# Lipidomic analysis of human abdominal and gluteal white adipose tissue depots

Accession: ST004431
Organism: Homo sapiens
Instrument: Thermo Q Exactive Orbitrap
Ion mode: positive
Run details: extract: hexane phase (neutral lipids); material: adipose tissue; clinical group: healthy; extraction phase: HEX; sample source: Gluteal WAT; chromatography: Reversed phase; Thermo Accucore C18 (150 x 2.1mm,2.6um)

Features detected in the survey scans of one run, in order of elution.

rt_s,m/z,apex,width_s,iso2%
603,302.1451,1.3e5,210,-
603,270.9783,1.1e5,279,-
603,552.4327,9.7e4,16,-
603,344.2438,6.2e4,48,-
606,546.8328,6.5e4,50,-
606,452.2348,5.6e4,24,-
606,522.8544,4.9e4,13,-
608,417.3468,6.9e4,11,-
608,424.2036,5.6e4,24,-
611,335.1261,4.9e5,234,-
614,531.4873,2.8e5,11,-
614,551.4258,8.1e4,11,-
614,454.2939,7.9e4,202,-
614,349.0610,7.3e4,152,-
616,521.3195,6.7e5,13,-
616,509.5057,5.4e5,13,-
616,894.1889,2.2e5,13,65
616,554.4285,1.6e5,27,-
616,322.1868,6.5e4,66,-
619,299.1109,1.8e5,208,-
619,622.5057,1.3e5,13,-
619,893.8013,1.0e5,304,-
619,624.8486,1.0e5,205,-
619,736.6105,9.9e4,24,-
619,794.7238,9.2e4,282,-
619,900.8039,8.6e4,187,-
619,372.0668,8.4e4,194,-
619,261.1117,7.8e4,250,-
619,518.3709,6.2e4,35,-
619,495.8352,6.1e4,69,-
622,369.3524,1.5e6,16,-
622,518.4581,1.0e6,19,-
622,473.4001,9.4e5,16,-
622,357.1477,8.2e5,21,-
622,531.4422,6.1e5,19,-
622,343.1322,3.5e5,29,-
622,385.1791,3.0e5,27,-
622,904.8329,1.9e5,400,-
622,505.8648,1.4e5,298,-
622,511.3563,1.3e5,13,-
622,686.5578,1.3e5,16,-
622,477.0980,1.1e5,11,-
622,497.4578,1.0e5,35,-
622,415.1066,9.4e4,346,-
622,659.2888,9.0e4,50,-
622,514.4848,8.9e4,32,-
622,504.4430,8.8e4,13,-
622,259.1331,8.4e4,168,-
622,429.1232,8.3e4,13,-
622,906.7773,8.1e4,192,-
622,273.1855,8.0e4,269,-
622,456.1418,7.9e4,285,-
622,504.8610,7.7e4,255,-
624,371.1635,6.1e5,21,-
624,780.6365,4.5e5,16,-
624,672.5437,3.5e5,16,-
624,580.4953,2.7e5,16,-
624,524.5053,2.2e5,11,-
624,585.4510,1.6e5,13,-
624,365.2783,1.1e5,13,-
624,950.8046,1.1e5,13,-
624,257.1906,9.8e4,128,-
624,556.5305,9.5e4,13,-
624,696.5794,9.1e4,48,-
624,651.8680,8.9e4,173,-
624,371.3277,7.7e4,58,-
624,354.8953,7.4e4,213,-
624,726.6253,6.5e4,131,-
627,632.5281,3.9e5,11,-
627,662.5024,2.9e5,13,-
627,513.3719,2.6e5,11,-
627,546.4888,1.8e5,13,-
627,642.5328,1.6e5,70,-
627,511.4740,1.3e5,13,-
627,544.4228,1.0e5,83,-
627,370.1292,8.1e4,253,-
627,294.2411,8.1e4,16,-
627,532.8834,6.3e4,120,-
630,834.2208,4.8e5,16,-
630,576.4984,2.8e5,13,-
630,533.4554,2.5e5,16,-
630,837.2197,1.4e5,19,-
630,528.5000,1.2e5,16,-
630,918.8131,1.0e5,296,-
630,865.7701,7.9e4,120,-
630,478.8452,7.9e4,176,-
630,251.0007,7.8e4,239,-
630,702.8648,7.2e4,64,-
632,561.4501,1.1e6,13,-
632,556.4941,8.7e5,11,-
632,577.4445,8.3e5,11,-
632,754.6210,1.9e5,21,-
635,583.5141,6.3e5,13,-
635,704.4136,4.1e5,21,-
635,780.5338,3.3e5,16,-
635,750.5231,2.5e5,19,-
635,439.1511,2.1e5,434,-
635,314.2779,1.7e5,16,-
635,442.1259,1.4e5,576,-
635,280.2357,1.1e5,526,-
